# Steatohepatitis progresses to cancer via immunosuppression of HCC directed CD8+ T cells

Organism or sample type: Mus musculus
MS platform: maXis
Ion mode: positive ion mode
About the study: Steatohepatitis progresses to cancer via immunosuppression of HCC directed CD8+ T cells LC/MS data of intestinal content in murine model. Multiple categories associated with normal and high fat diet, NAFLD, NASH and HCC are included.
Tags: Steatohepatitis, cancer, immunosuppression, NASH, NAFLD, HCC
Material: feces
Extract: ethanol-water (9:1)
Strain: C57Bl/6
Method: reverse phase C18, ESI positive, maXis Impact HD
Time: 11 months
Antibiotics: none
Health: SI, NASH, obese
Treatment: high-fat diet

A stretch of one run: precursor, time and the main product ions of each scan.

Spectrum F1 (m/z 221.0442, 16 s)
strong (>30%): 104.1070 221.0456
medium (5-30%): 160.0402 177.0705 203.0484
weak (<5%): 84.0725 87.9779 90.9793 105.1120 134.0153 147.1091 164.0345 219.0908

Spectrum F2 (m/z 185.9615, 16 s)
strong (>30%): 185.9627
medium (5-30%): 84.0791 117.1043 126.0257 137.0212 141.1015 165.0257 167.0222
weak (<5%): 112.1095 169.9891 171.1503

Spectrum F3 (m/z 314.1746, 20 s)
strong (>30%): 132.1024 136.0764 182.0827 217.1195 314.1720
medium (5-30%): 86.0960 126.0552 133.1065 165.0553 183.0846 197.1308 199.1089 213.1258 215.1380 312.1927
weak (<5%): 123.0436 147.0443 296.1158

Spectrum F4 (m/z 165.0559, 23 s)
strong (>30%): 120.0812
medium (5-30%): 119.0503 123.0444 147.0443 165.0557
weak (<5%): 95.0489 103.0539 121.0849 131.0491 149.0593

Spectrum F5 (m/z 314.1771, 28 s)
strong (>30%): 132.1024 136.0769 165.0564 182.0833
medium (5-30%): 86.0964 123.0444 133.1062 166.0602 183.0862 215.1409 217.1173 294.1066 314.1732
weak (<5%): 137.0813 147.1088 148.0656 150.0568 218.1195

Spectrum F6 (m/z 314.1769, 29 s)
strong (>30%): 132.1033 136.0772 182.0827
medium (5-30%): 86.0963 119.0493 123.0463 165.0556 217.1196 312.1943 314.1739
weak (<5%): 133.0590 137.0793 150.0599 166.0587 183.0840 184.0857 215.1398 296.1084

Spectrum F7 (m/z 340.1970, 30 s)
strong (>30%): 132.1030
medium (5-30%): 86.0955 133.1056 150.0596 159.0324 166.0844 175.1095 176.0849 207.0802 209.1060 211.1106 244.1294 319.1501 338.1881 338.6923
weak (<5%): 87.0992 123.0413 196.0267

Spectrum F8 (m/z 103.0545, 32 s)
strong (>30%): 103.0529
medium (5-30%): 84.0419 95.0512
weak (<5%): 88.0228

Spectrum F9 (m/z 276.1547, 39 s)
strong (>30%): 104.0569 118.0867 120.1572 130.0496 131.0838 132.1004 143.1205 150.0537 152.0505 157.1008 159.0296 159.0774 167.0815 171.1131 173.1066 258.1395 259.0951 261.0868

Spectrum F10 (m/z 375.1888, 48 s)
strong (>30%): 129.1023 133.0601 147.0784 181.0999 187.1141 357.1733 358.1735 375.1875
medium (5-30%): 86.0947 87.0564 98.0657 155.1175 180.0979 201.1268 209.1057 215.1411 229.1162 373.1669

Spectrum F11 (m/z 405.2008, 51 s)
strong (>30%): 166.0863 217.1187 405.1961
medium (5-30%): 120.0798 136.0747 159.0757 173.0934 201.0882 218.1254 219.1330 230.0799 239.1033 239.1308 239.1546 286.1439 333.1898 387.1829 403.2247

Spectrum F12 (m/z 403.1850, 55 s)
strong (>30%): 217.1207
medium (5-30%): 86.0968 136.0779 159.0774 173.0894 187.1095 218.1248 235.0954 236.0624 239.1065 385.1791 401.2141 403.1910
weak (<5%): 141.0667 166.0881 182.0828 219.1249 230.0786

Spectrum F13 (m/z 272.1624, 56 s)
strong (>30%): 127.0871 155.0803 215.1426
medium (5-30%): 115.9015 120.0792 137.0786 141.0520 148.0577 157.1344 159.0154 167.0977 171.1532 173.0992 185.1351 216.1478 223.1585 251.1448 254.1466

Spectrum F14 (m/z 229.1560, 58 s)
strong (>30%): 229.1589
medium (5-30%): 86.0965 97.9914 110.0725 119.0846 119.9746 193.0906 205.1098 212.0835 226.9236
weak (<5%): 83.0594 147.1109 177.9799 181.0087 187.0119 190.0191 210.0677 213.0990

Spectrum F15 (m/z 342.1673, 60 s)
strong (>30%): 245.1119 342.1642
medium (5-30%): 87.0533 110.0716 120.0848 161.0807 166.0871 173.0937 181.1012 196.0639 197.1378 228.1363 231.1032 243.0513 304.1439 320.0055 332.1829 340.1576

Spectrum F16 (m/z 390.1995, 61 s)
strong (>30%): 130.0511 147.0783 371.2097 390.2000
medium (5-30%): 86.0968 129.1004 144.0804 166.0901 171.1151 196.1465 197.1293 208.0240 208.1138 209.0931 244.1285 269.1065 281.1190 388.2257

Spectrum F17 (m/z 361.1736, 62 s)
strong (>30%): 86.0942 133.0605 147.0768 173.1321 200.1388 244.0944 343.1610 343.1999 344.1504 361.1741
medium (5-30%): 136.0605 171.1172 213.1670 229.1215 245.0760 331.2157 344.1860 359.2570

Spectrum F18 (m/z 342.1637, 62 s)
strong (>30%): 110.0678 120.0798 245.1148 342.1641
medium (5-30%): 98.0602 116.0694 133.0641 139.0378 156.0763 160.0744 166.0857 169.1302 173.0882 185.1649 199.1117 223.1086 281.0967 340.1492

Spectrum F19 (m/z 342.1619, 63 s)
strong (>30%): 156.0800 245.1147 342.1621
medium (5-30%): 120.0580 120.0819 132.0823 160.0756 166.0856 183.1472 199.1095 209.1063 227.1010 229.1873 246.1158 253.1519 324.1055 325.1290 340.1939

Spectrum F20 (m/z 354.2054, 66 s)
strong (>30%): 132.1028 166.0870 188.0691 189.1235
medium (5-30%): 110.0728 120.0817 120.1019 143.1190 171.1131 187.1033 189.0720 190.1287 221.1017 295.1224 325.2070 337.2730 352.1830
weak (<5%): 136.0725

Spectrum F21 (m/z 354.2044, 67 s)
strong (>30%): 120.0815 132.1017 143.1188 166.0865 188.0700 189.1236
medium (5-30%): 86.0946 130.0499 144.1262 171.0768 172.0950 189.0751 190.1277 242.0747 257.0796 265.2562 276.1570 339.3245

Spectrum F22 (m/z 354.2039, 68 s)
strong (>30%): 120.0813 143.1204 166.0886 188.0680 189.1257
medium (5-30%): 86.0972 132.1010 133.1053 144.1255 167.0927 171.1187 174.9907 190.1264 227.1501 237.1153 240.0588 245.2286 265.2494

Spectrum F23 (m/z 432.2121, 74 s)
strong (>30%): 152.0588 166.0868 229.1533 265.0859 432.2145
medium (5-30%): 132.1021 153.0433 158.0520 185.0925 217.0831 246.1464 247.1496 268.1057 268.1337 343.1632 385.0802 430.2206 430.2711

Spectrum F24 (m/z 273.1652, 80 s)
strong (>30%): 127.0871 155.0810 159.0306 215.1403
medium (5-30%): 116.0709 120.0815 157.1407 159.0972 169.1349 173.0920 173.1319 185.1265 189.1251 218.1519 226.1520 254.1529 255.1365 273.1659

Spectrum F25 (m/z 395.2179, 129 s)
strong (>30%): 110.0721 136.0771 155.0951 187.1095 217.1215 249.0975 251.1044 266.1262 279.0999 287.1642 314.1717 386.2138 386.7169 395.2137
medium (5-30%): 86.0964 120.0805 146.0602 296.1649

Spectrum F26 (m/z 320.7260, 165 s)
strong (>30%): 143.1193 171.1138 244.1687
medium (5-30%): 86.0961 87.0974 110.0711 129.1047 130.0880 144.1220 147.1145 192.0683 199.1810 226.1573 245.1692 284.2003 285.2084 319.1842 320.7242

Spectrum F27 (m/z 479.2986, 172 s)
strong (>30%): 86.0952 223.1581 229.1571 251.1526 479.2967
medium (5-30%): 110.0712 116.0735 120.0819 129.1029 178.1359 186.1257 213.1611 215.1415 230.1573 252.1528 263.1416 393.2202 477.2399

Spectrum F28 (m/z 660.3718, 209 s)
strong (>30%): 242.1528 272.1631 419.2318 660.3751
medium (5-30%): 86.0963 199.1830 215.1434 217.1356 229.1556 245.1319 389.2218 443.2560 444.2568 466.2696 657.3524 657.3861 658.3773 658.4216

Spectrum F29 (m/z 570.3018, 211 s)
strong (>30%): 86.0949 147.0778 383.1524 532.7817 570.2994
medium (5-30%): 110.0687 185.0929 215.1329 229.1569 243.1353 386.2368 455.2903 461.2897 483.2776 496.2335 497.2674 531.2846 533.7878

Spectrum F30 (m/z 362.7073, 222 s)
strong (>30%): 116.0708
medium (5-30%): 86.0945 120.0828 155.0824 183.1464 217.1334 218.1390 245.1293 249.1294 253.1378 291.1819 302.1461 336.2028 337.2267 338.2253 361.1909
weak (<5%): 128.0696 183.0758

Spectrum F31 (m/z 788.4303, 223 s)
strong (>30%): 788.4333
medium (5-30%): 86.0974 143.1181 169.1347 197.1334 229.1567 231.1157 242.1546 259.1767 272.1634 370.2039 419.2278 472.2514 517.2763 785.4478 785.9362 786.4572 786.9164

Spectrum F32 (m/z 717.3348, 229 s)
strong (>30%): 284.1407 430.2100 717.3348
medium (5-30%): 125.0734 130.0673 159.0935 170.0624 187.0867 256.1440 260.1408 285.1465 288.1362 316.1316 333.1586 385.1866 431.2122 480.2768
weak (<5%): 86.0934

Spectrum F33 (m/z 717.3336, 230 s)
strong (>30%): 159.0931 256.1459 284.1394 430.2096 717.3328
medium (5-30%): 125.0716 170.0627 187.0870 260.1416 263.1381 285.1422 288.1352 316.1269 333.1598 334.1629 431.2142 462.2662 536.2303

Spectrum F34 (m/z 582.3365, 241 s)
strong (>30%): 461.2814 461.7828
medium (5-30%): 215.1243 226.1175 255.1489 412.7569 413.2541 462.2914 582.3364
weak (<5%): 120.0829 169.0968 216.1264 229.1537 244.1225 272.1738 299.1742 327.1700 580.3125

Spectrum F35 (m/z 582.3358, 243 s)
strong (>30%): 461.2820 461.7851 582.3332
medium (5-30%): 169.0985 215.1237 243.1201 412.7548 413.2530 462.2830
weak (<5%): 86.0957 212.1047 226.1200 255.1457 309.1564 327.1650 340.1743 385.2571 498.3429

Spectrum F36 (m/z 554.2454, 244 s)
strong (>30%): 536.2349 554.2486
medium (5-30%): 86.0944 183.1508 211.1491 229.1555 233.1659 518.2196 519.2244 537.2421 552.2330 552.3781
weak (<5%): 212.1347 230.1588 328.2275 457.2815 500.2063 516.2270

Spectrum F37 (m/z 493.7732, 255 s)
strong (>30%): 116.0712
medium (5-30%): 126.0219 136.0768 173.1326 187.1147 213.1254 217.1351 235.1478 245.1303 252.1389 263.1442 335.2376 353.2536 365.2225 379.7011 460.2504 478.2689 480.2800

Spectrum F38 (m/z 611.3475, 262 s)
strong (>30%): 245.1136
medium (5-30%): 86.0956 136.0760 161.1335 197.1266 215.1448 217.1367 246.1152 296.2010 300.1539 304.0964 342.1777 395.2683 486.2684 489.2827 583.3136 608.3162 609.3123

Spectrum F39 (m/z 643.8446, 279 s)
strong (>30%): 183.1163 243.1358 254.1512 261.1428 272.1624 284.1379 385.2465 389.2039 516.2872 517.2897 554.2501 643.8537
medium (5-30%): 86.0971 132.1030 256.1467 286.1719 371.1940 417.2137

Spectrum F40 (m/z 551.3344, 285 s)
strong (>30%): 86.0944 131.0822 159.0789 500.2199 518.2252 536.2344 545.3345 549.4052 551.3358
medium (5-30%): 147.1160 167.0985 228.1239 367.2148 373.2746 519.2305 537.2364 538.2692 545.6646

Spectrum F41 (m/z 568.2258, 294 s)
strong (>30%): 411.2189 429.2362 527.1965 545.2113 546.2133
medium (5-30%): 337.2526 393.2111 394.2162 412.2240 430.2469 447.2457 465.2595 495.3198 509.1906 528.2096 565.3024 565.3970 566.3852

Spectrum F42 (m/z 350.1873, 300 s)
strong (>30%): 109.1072 130.0524 162.0267 234.1518 249.1585 269.1841 312.6627 350.1865
medium (5-30%): 81.0683 85.0268 119.0890 131.0865 143.0820 173.1191 196.1431 213.1486 227.1392 341.6777

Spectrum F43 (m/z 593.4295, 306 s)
strong (>30%): 593.4285
medium (5-30%): 186.1264 343.1697 344.1737 345.1819 470.2621
weak (<5%): 166.0920 204.0882 209.1350 225.1634 227.1470 285.1599 295.2082 337.2583 346.1838 468.2510 471.2702 591.3246

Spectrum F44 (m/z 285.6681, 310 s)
strong (>30%): 215.1217 224.1267 233.1327 242.1364 251.1431 260.1456 272.1586
medium (5-30%): 81.0674 176.0793 184.0909 187.1068 197.1108 206.1188 239.0987 252.1505 255.0924 263.1510 269.1101

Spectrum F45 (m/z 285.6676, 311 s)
strong (>30%): 215.1222 224.1270 233.1317 242.1362 251.1457 260.1502 263.1512 272.1581
medium (5-30%): 81.0693 160.1246 186.1455 196.1075 200.1136 206.1141 212.1096 223.1194 253.1143 269.1463

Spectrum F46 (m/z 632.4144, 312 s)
strong (>30%): 355.2638 373.2758 429.2338 447.2446 465.2574 632.4148
medium (5-30%): 135.1205 159.1182 337.2551 374.2770 393.2128 411.2244 448.2418 466.2582 483.2666 614.3824 629.3490 630.3953

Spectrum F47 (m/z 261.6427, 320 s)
strong (>30%): 232.1269 241.1317 250.1360
medium (5-30%): 135.1174 184.0949 189.0398 190.0921 200.1039 218.8168 223.1174 228.1398 231.8383 237.1496 239.1819 242.1358 244.1328 253.1947 259.1364

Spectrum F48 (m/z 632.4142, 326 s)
strong (>30%): 447.2452 632.4144
medium (5-30%): 159.1184 355.2639 429.2314 448.2442 465.2557
weak (<5%): 161.1325 373.2701 374.2782 391.2818 411.2261 430.2387 445.2280 446.2814 446.7907 605.3857 605.9011

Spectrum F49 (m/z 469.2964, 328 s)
strong (>30%): 446.2820 446.7853 447.2432
medium (5-30%): 159.1179 355.2630 373.2758 411.2228 429.2329 431.2787 437.2784 437.7776 447.2823 448.2468 448.7834 449.2899 457.7926 458.2900 465.2543

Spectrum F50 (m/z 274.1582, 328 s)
strong (>30%): 123.1142 263.1503 272.1583
medium (5-30%): 95.0882 109.0999 111.0812 123.0858 145.0996 163.1451 173.1294 234.1327 242.1369 244.1035 250.1932 259.1763 261.1442 262.8291 263.9205

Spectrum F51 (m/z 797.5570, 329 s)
strong (>30%): 353.2497 371.2596 389.2702
medium (5-30%): 354.2506 355.2612 372.2617 373.2717 390.2720 391.2857
weak (<5%): 169.1038 225.1683 252.1901 253.1942 335.2399 369.2412 387.2541 407.2811 797.5611

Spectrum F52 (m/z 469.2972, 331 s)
strong (>30%): 437.2766 446.2812 446.7804 447.2437
medium (5-30%): 355.2658 411.2231 429.2376 430.2323 431.2844 436.2719 437.7798 445.2242 445.2744 445.7712 448.2439 449.2766 457.7879 465.2565

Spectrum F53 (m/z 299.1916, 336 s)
strong (>30%): 299.1950
medium (5-30%): 95.0848 110.0674 123.1120 143.1340 143.9985 146.0042 153.1274 155.0275 156.0728 161.0500 167.1458 172.0839 182.0870 189.0471 223.1687 282.1469 283.1730

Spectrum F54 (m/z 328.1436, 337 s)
strong (>30%): 268.1180 298.1331 328.1423
medium (5-30%): 93.0697 139.0706 143.0388 158.1149 165.0572 209.1075 215.1154 238.1152 239.1096 239.1386 275.1288 297.6843 306.1584 307.1595 307.1869

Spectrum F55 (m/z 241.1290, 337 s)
strong (>30%): 232.1230 241.1287
medium (5-30%): 95.0601 119.0844 125.0122 136.9368 141.0217 143.0839 168.0942 170.0774 181.0574 182.0777 183.0883 183.1249 189.0852 205.1050 214.1161 223.1133

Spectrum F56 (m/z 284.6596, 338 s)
strong (>30%): 223.1218 232.1228 250.1314 273.1594
medium (5-30%): 191.1075 198.1125 203.1122 206.8228 214.1166 215.1173 224.1230 227.1350 232.8648 233.0886 233.1300 241.1280 242.1418 282.1564

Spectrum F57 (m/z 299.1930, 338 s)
strong (>30%): 299.1946
medium (5-30%): 110.0708 121.1038 125.1333 156.0795 169.1043 174.0511 205.1613 217.1260 223.1747 231.1795 235.0652 240.1309 247.1150 267.2001 275.1243 283.1557 297.1335

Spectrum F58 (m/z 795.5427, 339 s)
strong (>30%): 353.2511 355.2651 371.2610 372.2632 373.2773 389.2702 391.2862
medium (5-30%): 335.2422 354.2527 356.2685 374.2773 390.2739 391.2204 392.2898 407.2872 795.5482
weak (<5%): 187.1468 217.1649

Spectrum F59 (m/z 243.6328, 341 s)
strong (>30%): 232.1263 241.1297
medium (5-30%): 161.0812 170.0810 182.0940 186.0983 199.0625 203.1438 205.1058 215.0617 215.1101 217.0751 221.0724 223.1180 224.1453 229.0777 231.0864 241.0672

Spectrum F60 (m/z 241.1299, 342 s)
strong (>30%): 241.1299
medium (5-30%): 119.0857 174.1386 176.0783 180.0746 185.1275 193.1311 199.0677 204.1057 214.1076 217.0732 223.1142 224.1266 225.1705 225.8242 229.1039 229.1605 232.1199
